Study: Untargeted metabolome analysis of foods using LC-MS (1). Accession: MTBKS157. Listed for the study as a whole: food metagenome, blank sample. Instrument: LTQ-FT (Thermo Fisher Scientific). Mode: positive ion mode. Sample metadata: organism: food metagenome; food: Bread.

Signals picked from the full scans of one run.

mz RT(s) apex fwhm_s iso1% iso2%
1277.971 3020 7.6e4 21 - -
1392.334 3020 5.3e4 12 - -
613.825 3022 8.7e4 26 - -
1394.142 3024 8.9e4 25 - -
1394.508 3024 5.4e4 19 - -
1179.741 3024 4.8e4 18 - -
1460.343 3026 7.3e4 20 - -
394.602 3026 4.2e4 13 - -
1278.062 3031 8.6e4 21 - -
1304.110 3035 5.2e4 14 - -
1334.129 3035 3.5e4 19 - -
1333.828 3037 5.4e4 21 - -
1460.623 3039 6.5e4 23 - -
552.428 3039 6.2e4 27 - -
1345.783 3039 6.0e4 19 - -
870.822 3041 9.3e4 14 123 -
1334.012 3043 1.0e5 27 - -
1444.682 3043 8.3e4 12 - -
1238.650 3043 6.9e4 15 - -
480.489 3043 4.1e4 128 - -
1333.231 3045 1.2e5 26 - -
1237.907 3045 1.1e5 14 - -
1333.460 3045 6.2e4 21 - -
1161.045 3045 5.4e4 12 - -
1353.989 3045 5.1e4 55 - -
1283.943 3047 1.2e5 36 - -
1444.471 3047 9.0e4 31 - -
1155.579 3047 8.3e4 17 - -
751.770 3047 3.6e4 37 - -
1238.408 3049 7.7e4 20 - -
1195.145 3049 7.6e4 12 - -
1386.130 3049 7.6e4 22 192 -
559.447 3049 3.6e4 65 - -
1386.253 3051 1.1e5 22 - -
1332.965 3051 8.8e4 8 - -
1155.678 3051 8.7e4 20 - -
966.118 3051 4.3e4 155 - -
1333.623 3053 9.1e4 22 - -
1155.644 3055 9.2e4 24 - -
1195.736 3055 7.8e4 8 - -
